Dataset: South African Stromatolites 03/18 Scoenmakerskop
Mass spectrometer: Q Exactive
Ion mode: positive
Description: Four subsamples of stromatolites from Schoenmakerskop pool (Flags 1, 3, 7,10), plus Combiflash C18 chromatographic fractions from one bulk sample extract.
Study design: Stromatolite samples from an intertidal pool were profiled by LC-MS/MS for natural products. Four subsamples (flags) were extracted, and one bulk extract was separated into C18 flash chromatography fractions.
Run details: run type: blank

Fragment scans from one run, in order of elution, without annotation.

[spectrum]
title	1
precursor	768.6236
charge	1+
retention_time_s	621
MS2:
81.070 [3]
86.097 [5]
91.906 [4]
118.086 [4]
146.982 [7]
184.074 [11]
236.149 [16]
237.153 [10]
238.155 [4]
252.144 [11]
406.365 [3]
485.403 [4]
502.401 [4]
516.393 [4]
579.525 [4]
585.485 [4]
681.543 [100]
694.575 [35]

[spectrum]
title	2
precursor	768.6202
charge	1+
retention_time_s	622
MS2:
86.096 [3]
91.903 [3]
118.086 [4]
146.983 [4]
184.073 [9]
236.149 [12]
237.152 [6]
252.145 [11]
484.395 [3]
502.408 [4]
504.403 [4]
681.543 [100]
694.577 [33]
709.542 [4]
768.631 [65]

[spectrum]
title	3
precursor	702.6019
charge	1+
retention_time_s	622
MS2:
91.057 [4]
137.069 [5]
299.062 [4]
615.532 [100]
628.563 [42]
684.656 [4]
702.594 [28]

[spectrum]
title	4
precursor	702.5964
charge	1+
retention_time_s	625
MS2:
91.905 [6]
355.071 [4]
615.533 [100]
628.564 [47]
684.658 [4]
702.594 [24]

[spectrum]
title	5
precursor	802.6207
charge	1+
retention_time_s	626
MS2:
92.977 [4]
122.058 [3]
135.133 [4]
140.068 [58]
280.784 [3]
317.755 [3]
377.307 [6]
417.299 [32]
681.544 [100]
685.533 [11]
715.572 [40]
728.616 [4]
740.614 [11]
743.541 [6]
802.625 [73]

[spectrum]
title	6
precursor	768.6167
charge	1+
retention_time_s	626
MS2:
86.097 [4]
118.087 [3]
144.102 [4]
146.982 [5]
184.074 [8]
236.150 [16]
237.153 [5]
252.144 [16]
484.388 [3]
502.400 [3]
504.407 [3]
516.390 [3]
681.544 [100]
694.575 [36]

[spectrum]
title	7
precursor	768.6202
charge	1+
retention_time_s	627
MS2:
91.906 [3]
95.085 [5]
118.086 [4]
146.982 [5]
184.074 [9]
236.149 [17]
237.153 [6]
252.145 [10]
306.296 [3]
504.400 [3]
641.716 [3]
681.543 [100]
694.575 [34]

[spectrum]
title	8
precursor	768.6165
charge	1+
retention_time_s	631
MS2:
81.070 [4]
95.085 [4]
184.074 [9]
236.149 [15]
237.153 [10]
252.144 [8]
502.403 [5]
504.412 [4]
516.389 [4]
631.538 [3]
681.543 [100]
694.573 [42]

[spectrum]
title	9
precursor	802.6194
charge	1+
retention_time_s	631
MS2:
91.903 [11]
140.068 [59]
199.976 [4]
253.303 [4]
346.008 [4]
377.305 [7]
417.297 [18]
531.838 [4]
681.544 [100]
685.538 [8]
715.576 [41]
728.616 [7]
740.620 [12]
762.539 [4]
802.624 [71]

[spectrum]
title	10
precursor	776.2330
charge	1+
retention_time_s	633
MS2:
91.057 [91]
140.068 [11]
149.045 [30]
167.056 [82]
221.084 [15]
223.064 [40]
225.043 [50]
239.095 [62]
281.051 [11]
285.009 [22]
299.062 [100]
344.977 [35]
355.071 [42]
359.028 [49]
415.036 [28]
418.995 [41]
429.088 [11]
655.528 [14]

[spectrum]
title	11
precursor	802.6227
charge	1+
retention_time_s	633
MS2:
91.901 [6]
91.906 [9]
140.068 [71]
209.755 [4]
289.941 [5]
312.309 [4]
396.168 [7]
417.298 [17]
564.503 [5]
681.429 [7]
681.543 [100]
715.576 [53]
728.619 [8]
740.617 [10]
802.626 [63]

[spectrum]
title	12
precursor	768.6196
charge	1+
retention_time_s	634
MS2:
86.097 [4]
91.904 [8]
184.073 [7]
236.149 [20]
237.153 [9]
252.144 [12]
444.810 [3]
453.409 [3]
485.487 [4]
502.404 [6]
516.394 [4]
523.983 [3]
579.527 [4]
681.543 [100]
694.575 [41]
713.307 [4]

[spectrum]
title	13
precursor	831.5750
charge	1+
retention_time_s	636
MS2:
437.234 [6]
479.244 [24]
480.250 [10]
481.224 [4]
510.263 [7]
523.234 [13]
524.239 [4]
552.273 [100]
553.279 [39]
831.573 [40]

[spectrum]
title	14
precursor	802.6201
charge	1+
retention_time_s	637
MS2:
140.068 [85]
148.115 [7]
167.895 [6]
377.306 [9]
417.297 [35]
647.526 [9]
681.543 [100]
685.540 [8]
715.578 [79]
728.615 [11]
737.336 [7]
740.615 [23]
802.624 [84]

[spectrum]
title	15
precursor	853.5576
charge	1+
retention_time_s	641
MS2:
501.225 [6]
531.272 [4]
557.252 [7]
574.253 [12]
575.263 [100]
853.557 [16]

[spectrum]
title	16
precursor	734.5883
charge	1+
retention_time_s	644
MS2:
85.029 [3]
91.904 [5]
113.060 [8]
184.073 [5]
369.299 [3]
391.283 [7]
647.522 [100]
660.556 [24]
734.590 [73]

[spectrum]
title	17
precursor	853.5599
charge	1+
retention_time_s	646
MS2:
91.057 [7]
501.227 [6]
531.274 [5]
557.252 [10]
574.256 [15]
575.263 [100]
853.557 [18]

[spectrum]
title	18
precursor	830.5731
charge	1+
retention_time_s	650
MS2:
436.228 [2]
437.233 [9]
451.250 [4]
479.244 [50]
481.223 [6]
495.241 [5]
523.235 [32]
537.249 [6]
551.265 [6]
552.273 [76]
830.570 [100]

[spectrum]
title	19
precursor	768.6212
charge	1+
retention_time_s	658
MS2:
236.150 [19]
237.153 [7]
238.156 [5]
252.144 [19]
286.106 [3]
359.733 [4]
371.342 [4]
374.696 [4]
422.687 [4]
501.397 [6]
503.417 [6]
504.419 [5]
681.544 [100]
694.574 [34]

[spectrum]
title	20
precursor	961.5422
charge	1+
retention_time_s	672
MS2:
539.242 [100]
561.226 [14]
615.255 [5]
619.224 [4]
893.552 [17]
915.534 [6]

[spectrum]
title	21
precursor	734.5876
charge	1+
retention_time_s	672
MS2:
113.060 [5]
184.073 [6]
369.298 [3]
391.282 [7]
647.522 [100]
660.554 [22]
734.589 [64]

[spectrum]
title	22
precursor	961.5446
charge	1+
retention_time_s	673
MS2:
539.242 [100]
561.226 [16]
615.260 [6]
619.228 [4]
893.557 [17]
915.532 [5]

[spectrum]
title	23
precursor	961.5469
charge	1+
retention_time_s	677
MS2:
539.242 [100]
561.224 [16]
615.261 [5]
619.231 [5]
893.554 [16]
915.535 [4]

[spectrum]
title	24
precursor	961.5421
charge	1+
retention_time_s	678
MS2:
510.202 [4]
539.242 [100]
561.224 [16]
615.255 [6]
619.232 [5]
893.554 [16]
915.540 [5]

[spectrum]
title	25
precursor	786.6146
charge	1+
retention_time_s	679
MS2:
91.906 [4]
113.060 [5]
145.104 [3]
184.074 [12]
417.297 [14]
559.024 [4]
559.117 [4]
699.553 [100]
703.249 [4]
712.588 [21]
786.622 [69]

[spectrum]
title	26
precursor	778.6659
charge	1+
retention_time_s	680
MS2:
84.081 [4]
118.856 [3]
144.102 [10]
162.112 [5]
172.876 [3]
230.227 [4]
236.150 [77]
482.384 [10]
496.400 [13]
500.394 [13]
514.411 [25]
635.164 [4]
778.656 [100]

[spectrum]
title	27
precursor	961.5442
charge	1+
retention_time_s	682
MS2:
539.242 [100]
561.224 [20]
615.259 [7]
619.231 [4]
893.556 [16]
915.534 [5]

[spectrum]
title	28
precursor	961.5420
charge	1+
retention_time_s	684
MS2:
539.242 [100]
561.225 [16]
615.261 [5]
619.224 [4]
893.558 [18]
915.541 [5]

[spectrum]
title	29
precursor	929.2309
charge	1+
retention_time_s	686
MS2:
91.057 [27]
167.056 [7]
287.008 [9]
299.063 [10]
300.062 [8]
301.059 [7]
302.060 [8]
356.071 [11]
357.069 [18]
358.070 [11]
359.028 [8]
360.030 [8]
361.027 [12]
432.086 [7]
533.255 [9]
593.274 [7]
871.572 [10]
929.226 [100]

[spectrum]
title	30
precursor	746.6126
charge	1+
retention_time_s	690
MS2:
85.029 [4]
91.903 [3]
113.060 [5]
144.102 [4]
162.113 [5]
184.073 [14]
460.400 [84]
659.523 [63]
672.553 [12]
746.623 [100]

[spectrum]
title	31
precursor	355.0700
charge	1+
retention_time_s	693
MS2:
91.057 [100]
91.903 [7]
95.963 [6]
103.075 [12]
114.074 [12]
158.846 [7]
218.854 [6]
241.304 [6]
268.979 [17]
285.010 [86]
303.021 [18]
355.071 [86]

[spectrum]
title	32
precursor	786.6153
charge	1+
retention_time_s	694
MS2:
113.060 [8]
184.073 [3]
395.316 [4]
417.298 [12]
430.329 [3]
699.554 [100]
712.586 [22]
786.622 [63]

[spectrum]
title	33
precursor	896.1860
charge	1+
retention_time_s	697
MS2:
91.058 [100]
91.905 [15]
114.073 [11]
149.045 [29]
167.056 [91]
168.057 [14]
169.053 [10]
221.084 [14]
225.043 [20]
239.096 [40]
299.063 [16]
461.957 [9]
540.244 [9]
594.940 [12]
596.934 [48]
610.982 [14]
614.950 [11]
685.005 [22]

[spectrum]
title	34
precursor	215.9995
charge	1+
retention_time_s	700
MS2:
87.977 [100]
123.080 [6]
173.989 [63]

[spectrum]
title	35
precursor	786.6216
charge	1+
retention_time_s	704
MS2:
85.029 [3]
113.060 [6]
184.074 [3]
395.316 [4]
417.297 [12]
699.554 [100]
712.586 [22]
786.622 [65]

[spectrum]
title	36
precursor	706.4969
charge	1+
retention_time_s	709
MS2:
115.087 [4]
327.079 [11]
383.141 [24]
439.204 [48]
495.266 [100]
551.328 [47]
607.391 [52]
619.533 [9]
632.557 [5]
663.454 [30]

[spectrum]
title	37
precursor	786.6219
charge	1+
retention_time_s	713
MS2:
85.029 [3]
113.060 [8]
395.317 [3]
417.298 [12]
430.328 [4]
699.554 [100]
712.586 [18]
786.621 [62]

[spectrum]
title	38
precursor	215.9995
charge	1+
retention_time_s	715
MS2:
87.977 [100]
123.081 [4]
173.989 [66]
175.035 [4]

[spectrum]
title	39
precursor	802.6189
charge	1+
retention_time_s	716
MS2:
75.030 [5]
86.008 [5]
113.060 [8]
140.068 [86]
267.207 [7]
377.306 [11]
417.299 [32]
615.325 [7]
616.034 [6]
625.093 [6]
647.523 [11]
663.417 [6]
681.544 [100]
715.576 [69]
728.618 [14]
734.593 [11]
740.615 [16]
802.626 [97]

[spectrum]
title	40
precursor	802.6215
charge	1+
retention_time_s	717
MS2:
113.060 [10]
140.068 [73]
213.123 [5]
377.307 [9]
417.298 [20]
449.938 [6]
647.527 [9]
681.545 [100]
685.542 [7]
699.194 [6]
715.583 [60]
728.611 [8]
734.586 [13]
740.615 [17]
802.627 [89]

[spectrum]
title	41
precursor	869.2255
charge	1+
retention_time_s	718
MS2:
82.977 [5]
91.057 [11]
142.062 [6]
202.898 [7]
221.865 [6]
225.231 [6]
237.079 [8]
239.076 [11]
287.009 [10]
302.057 [7]
357.068 [14]
358.071 [7]
360.033 [7]
361.027 [8]
446.700 [7]
507.297 [6]
687.096 [6]
869.225 [100]

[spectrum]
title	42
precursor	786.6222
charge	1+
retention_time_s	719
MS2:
85.029 [3]
113.060 [8]
395.315 [4]
417.298 [11]
699.554 [100]
712.585 [20]
786.622 [64]

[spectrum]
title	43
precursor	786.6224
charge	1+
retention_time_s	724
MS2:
113.060 [7]
395.315 [3]
417.298 [12]
699.554 [100]
712.585 [20]
786.622 [67]

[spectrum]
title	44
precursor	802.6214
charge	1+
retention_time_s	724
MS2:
91.906 [9]
113.060 [5]
114.089 [5]
140.068 [70]
197.996 [4]
300.127 [5]
399.289 [5]
413.140 [4]
417.299 [33]
647.519 [7]
680.396 [5]
681.543 [100]
685.529 [10]
715.579 [64]
728.623 [11]
740.622 [9]
743.539 [6]
802.623 [86]

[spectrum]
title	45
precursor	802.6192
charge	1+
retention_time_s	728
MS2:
85.029 [4]
91.903 [4]
113.060 [5]
133.017 [3]
140.068 [68]
182.132 [3]
377.309 [9]
417.299 [19]
647.526 [5]
681.544 [100]
685.541 [11]
715.575 [47]
728.609 [11]
734.589 [4]
740.617 [10]
743.534 [4]
758.619 [4]
802.625 [72]

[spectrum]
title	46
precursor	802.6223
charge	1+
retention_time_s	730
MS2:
107.096 [4]
140.069 [72]
298.928 [4]
336.221 [4]
354.423 [4]
417.298 [23]
431.746 [4]
647.522 [6]
681.430 [7]
681.543 [100]
685.541 [6]
691.920 [5]
715.573 [52]
734.590 [7]
740.619 [16]
802.625 [72]

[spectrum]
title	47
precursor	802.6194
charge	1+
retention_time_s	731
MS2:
91.906 [4]
114.089 [3]
140.068 [75]
280.828 [4]
371.959 [5]
377.307 [5]
417.298 [25]
524.275 [4]
681.544 [100]
685.542 [9]
699.553 [6]
715.579 [55]
728.617 [8]
734.592 [5]
740.616 [14]
802.621 [73]

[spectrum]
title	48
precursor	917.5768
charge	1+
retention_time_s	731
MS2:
91.904 [12]
250.950 [7]
458.210 [23]
485.198 [9]
502.238 [11]
533.255 [14]
551.270 [8]
561.245 [10]
578.254 [11]
579.259 [8]
589.244 [8]
605.258 [8]
621.271 [100]
623.254 [9]
638.279 [10]
639.282 [42]
899.564 [18]
917.577 [18]

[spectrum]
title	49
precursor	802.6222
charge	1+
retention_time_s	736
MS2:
91.906 [8]
113.060 [5]
140.068 [71]
316.706 [4]
377.305 [7]
417.299 [28]
513.587 [5]
573.214 [4]
681.542 [100]
685.533 [6]
715.575 [52]
728.610 [7]
740.614 [14]
802.625 [75]

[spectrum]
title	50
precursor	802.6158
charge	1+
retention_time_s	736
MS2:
90.860 [4]
140.068 [70]
303.165 [4]
314.091 [4]
365.415 [5]
386.943 [4]
417.298 [33]
647.524 [5]
681.543 [100]
699.566 [6]
715.575 [52]
728.607 [6]
740.614 [12]
743.542 [7]
802.624 [75]

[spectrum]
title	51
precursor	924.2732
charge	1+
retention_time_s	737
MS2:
91.058 [44]
91.904 [8]
167.056 [32]
221.085 [7]
225.044 [19]
239.095 [33]
285.010 [14]
299.062 [12]
355.073 [20]
359.032 [23]
418.996 [10]
475.001 [9]
537.226 [65]
538.230 [100]
613.243 [7]
614.244 [12]
645.266 [13]
646.274 [16]

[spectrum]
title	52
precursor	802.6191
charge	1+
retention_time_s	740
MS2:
88.974 [4]
91.904 [10]
111.878 [4]
113.059 [5]
140.068 [62]
242.941 [4]
417.299 [27]
636.488 [4]
681.544 [100]
685.541 [8]
715.572 [44]
728.608 [7]
740.619 [11]
802.626 [53]

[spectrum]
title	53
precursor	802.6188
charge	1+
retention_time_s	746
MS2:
96.119 [5]
140.068 [74]
148.129 [5]
308.922 [6]
377.306 [7]
378.000 [5]
417.297 [29]
681.542 [100]
685.539 [7]
715.576 [40]
728.611 [7]
740.616 [13]
747.009 [6]
798.842 [6]
802.619 [57]

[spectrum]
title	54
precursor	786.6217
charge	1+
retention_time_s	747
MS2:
113.060 [9]
184.074 [7]
395.314 [5]
417.300 [10]
430.329 [4]
699.554 [100]
712.586 [19]
786.621 [68]

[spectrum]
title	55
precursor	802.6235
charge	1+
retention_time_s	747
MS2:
91.902 [5]
91.907 [6]
103.115 [6]
140.068 [60]
163.031 [5]
377.305 [13]
394.482 [5]
417.297 [24]
443.435 [6]
591.771 [6]
668.859 [7]
681.546 [100]
685.543 [8]
715.575 [45]
728.614 [9]
740.617 [15]
802.625 [57]

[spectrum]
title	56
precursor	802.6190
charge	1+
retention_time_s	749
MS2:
140.068 [67]
258.086 [5]
320.053 [7]
358.895 [6]
417.299 [31]
519.263 [6]
681.545 [100]
685.537 [12]
715.572 [38]
728.610 [7]
740.619 [12]
743.554 [6]

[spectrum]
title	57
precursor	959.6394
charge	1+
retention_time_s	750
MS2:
131.898 [3]
163.824 [4]
255.147 [4]
324.057 [4]
364.166 [4]
366.202 [4]
459.219 [5]
485.233 [12]
503.242 [9]
515.245 [15]
531.241 [54]
559.235 [26]
563.265 [33]
591.261 [100]
623.289 [29]
773.892 [4]
869.551 [19]
901.586 [22]

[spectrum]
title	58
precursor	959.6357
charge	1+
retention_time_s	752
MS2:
91.904 [6]
133.168 [3]
485.235 [8]
503.247 [8]
515.245 [18]
531.238 [48]
541.227 [4]
559.232 [19]
563.266 [39]
591.261 [100]
622.281 [6]
623.285 [32]
869.546 [8]
901.582 [23]

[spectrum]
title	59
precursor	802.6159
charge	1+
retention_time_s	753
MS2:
91.902 [8]
91.907 [6]
129.847 [6]
140.069 [59]
248.934 [6]
417.297 [32]
632.381 [5]
681.544 [100]
685.534 [8]
715.575 [47]
740.620 [14]
775.177 [6]
802.624 [62]

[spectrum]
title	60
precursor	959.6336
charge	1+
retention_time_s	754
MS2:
413.438 [5]
459.218 [5]
485.235 [15]
503.246 [11]
508.115 [5]
515.247 [12]
531.241 [52]
559.237 [27]
563.265 [49]
591.260 [100]
622.277 [7]
623.287 [35]
869.557 [16]
901.589 [40]
903.472 [5]

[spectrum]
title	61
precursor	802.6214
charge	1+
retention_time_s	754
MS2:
91.903 [9]
140.068 [64]
367.277 [5]
375.136 [5]
377.307 [10]
417.299 [22]
454.955 [5]
559.251 [5]
647.519 [7]
681.545 [100]
685.539 [7]
687.634 [6]
687.761 [5]
715.570 [35]
734.591 [8]
740.619 [12]
760.555 [6]
802.626 [77]

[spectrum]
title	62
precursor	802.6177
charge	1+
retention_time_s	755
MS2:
91.904 [11]
140.068 [60]
148.154 [5]
340.923 [5]
417.299 [26]
565.696 [6]
594.512 [6]
616.674 [5]
681.543 [100]
685.531 [12]
715.566 [43]
734.591 [7]
740.612 [11]
802.623 [77]

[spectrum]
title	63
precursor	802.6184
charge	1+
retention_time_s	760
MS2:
114.089 [3]
132.843 [4]
140.068 [71]
220.902 [3]
377.305 [5]
380.192 [3]
417.299 [24]
681.429 [6]
681.543 [100]
685.539 [10]
715.570 [38]
728.617 [7]
740.619 [8]
802.622 [71]

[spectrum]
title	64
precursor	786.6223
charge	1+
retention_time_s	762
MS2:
85.029 [4]
113.060 [6]
184.073 [3]
395.316 [4]
417.298 [12]
699.554 [100]
712.586 [19]
786.622 [58]

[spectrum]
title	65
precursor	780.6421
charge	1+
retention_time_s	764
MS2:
95.086 [2]
100.076 [3]
104.107 [2]
118.086 [16]
144.102 [3]
216.124 [2]
236.149 [14]
252.145 [59]
436.378 [4]
454.389 [5]
498.379 [27]
502.411 [3]
514.411 [3]
516.389 [42]
780.639 [100]

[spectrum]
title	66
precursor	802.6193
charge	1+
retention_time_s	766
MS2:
91.905 [5]
140.068 [70]
226.951 [4]
302.766 [3]
377.305 [6]
417.298 [33]
444.268 [3]
514.330 [3]
647.514 [4]
653.550 [4]
681.544 [100]
685.534 [7]
715.570 [39]
728.620 [5]
734.591 [4]
740.614 [15]
743.535 [4]
802.622 [72]

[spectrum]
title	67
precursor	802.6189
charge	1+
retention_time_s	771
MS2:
113.059 [3]
140.068 [76]
226.952 [4]
312.889 [4]
377.305 [7]
399.287 [3]
417.297 [31]
681.543 [100]
685.538 [7]
715.562 [38]
728.610 [5]
740.617 [10]
802.623 [68]

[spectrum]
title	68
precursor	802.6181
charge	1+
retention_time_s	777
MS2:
140.068 [63]
226.952 [3]
377.306 [7]
399.287 [4]
417.299 [24]
647.523 [5]
653.551 [3]
681.543 [100]
685.539 [7]
715.567 [35]
728.613 [6]
740.614 [8]
802.621 [69]

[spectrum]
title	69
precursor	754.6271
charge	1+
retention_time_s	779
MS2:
118.086 [15]
144.102 [6]
236.149 [25]
252.145 [58]
472.364 [10]
490.373 [18]
498.378 [8]
502.410 [5]
516.385 [23]
583.424 [3]
658.548 [4]
754.628 [100]

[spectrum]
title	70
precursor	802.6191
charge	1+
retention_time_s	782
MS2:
91.906 [5]
140.068 [63]
226.952 [4]
377.305 [7]
417.298 [28]
436.380 [3]
681.544 [100]
685.540 [6]
715.568 [33]
728.610 [7]
734.592 [4]
740.616 [8]
802.622 [70]

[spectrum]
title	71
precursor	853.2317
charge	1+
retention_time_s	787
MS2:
91.058 [27]
93.055 [6]
260.238 [4]
285.009 [6]
286.007 [6]
287.006 [6]
289.007 [5]
301.061 [7]
355.072 [7]
357.069 [15]
358.069 [9]
359.027 [5]
361.024 [8]
362.030 [7]
853.230 [100]

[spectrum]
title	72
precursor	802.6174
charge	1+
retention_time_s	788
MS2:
91.902 [4]
91.907 [3]
113.060 [3]
140.068 [69]
377.305 [5]
417.299 [24]
647.521 [3]
681.544 [100]
685.538 [6]
699.555 [5]
715.568 [30]
728.615 [7]
740.615 [7]
802.625 [64]

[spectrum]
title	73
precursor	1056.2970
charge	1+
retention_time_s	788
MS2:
91.058 [80]
149.045 [20]
167.056 [64]
225.043 [49]
226.044 [13]
239.095 [94]
240.096 [20]
285.010 [27]
299.062 [100]
300.064 [28]
301.060 [23]
355.071 [60]
356.073 [26]
357.068 [20]
359.029 [44]
360.030 [18]
361.026 [14]
429.089 [13]

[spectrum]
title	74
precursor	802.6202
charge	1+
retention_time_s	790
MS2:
113.060 [3]
114.089 [4]
140.068 [70]
377.304 [4]
417.299 [28]
643.548 [3]
681.544 [100]
683.557 [3]
685.536 [6]
699.557 [3]
715.572 [35]
728.615 [6]
740.618 [7]
802.621 [60]
